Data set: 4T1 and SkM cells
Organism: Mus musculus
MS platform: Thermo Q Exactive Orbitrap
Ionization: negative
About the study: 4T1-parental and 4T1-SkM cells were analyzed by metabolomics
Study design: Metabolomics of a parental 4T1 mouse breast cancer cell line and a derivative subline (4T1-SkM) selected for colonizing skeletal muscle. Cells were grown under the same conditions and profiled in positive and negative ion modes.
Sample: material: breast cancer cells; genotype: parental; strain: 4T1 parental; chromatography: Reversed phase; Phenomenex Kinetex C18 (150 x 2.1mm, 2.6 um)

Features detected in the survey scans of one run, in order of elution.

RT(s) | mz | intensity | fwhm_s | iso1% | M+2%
13 | 138.055 | 2.8e3 | 5 | - | -
13 | 104.011 | 2.2e3 | 5 | - | -
14 | 114.935 | 3.0e3 | 7 | - | -
14 | 199.097 | 2.9e3 | 4 | - | -
14 | 176.046 | 4.1e3 | 19 | - | -
14 | 209.004 | 2.8e3 | 5 | - | -
15 | 83.012 | 3.1e3 | 5 | - | -
15 | 184.076 | 2.1e3 | 3 | - | -
15 | 192.077 | 3.4e3 | 6 | - | -
15 | 196.928 | 3.1e3 | 4 | - | -
15 | 127.995 | 3.0e3 | 12 | - | -
15 | 155.056 | 2.3e3 | 5 | - | -
16 | 91.029 | 7.8e4 | 6 | - | -
16 | 126.018 | 7.7e3 | 15 | - | -
16 | 129.017 | 4.2e3 | 15 | - | -
16 | 299.099 | 3.3e3 | 11 | - | -
16 | 149.023 | 3.3e3 | 8 | - | -
16 | 134.071 | 2.9e3 | 4 | - | -
16 | 157.005 | 2.8e3 | 12 | - | -
16 | 180.951 | 2.6e3 | 14 | - | -
17 | 96.976 | 1.7e4 | 11 | - | -
17 | 129.004 | 2.4e3 | 9 | - | -
17 | 179.070 | 2.1e3 | 7 | - | -
17 | 100.998 | 1.4e4 | 3 | - | -
17 | 130.013 | 2.9e3 | 5 | - | -
17 | 157.024 | 2.8e3 | 16 | - | -
17 | 111.038 | 2.7e3 | 9 | - | -
17 | 158.949 | 2.6e3 | 12 | - | -
18 | 214.859 | 2.4e3 | 4 | - | -
19 | 233.154 | 4.5e3 | 16 | - | -
19 | 150.055 | 3.8e3 | 8 | - | -
19 | 107.037 | 3.1e3 | 5 | - | -
19 | 180.925 | 3.1e3 | 8 | - | -
19 | 145.061 | 3.0e3 | 9 | - | -
19 | 143.915 | 2.2e3 | 2 | - | -
19 | 98.036 | 2.0e3 | 5 | - | -
19 | 160.061 | 2.8e3 | 4 | - | -
19 | 136.990 | 2.4e3 | 4 | - | -
19 | 184.076 | 2.0e3 | 4 | - | -
20 | 204.903 | 3.3e3 | 5 | - | -
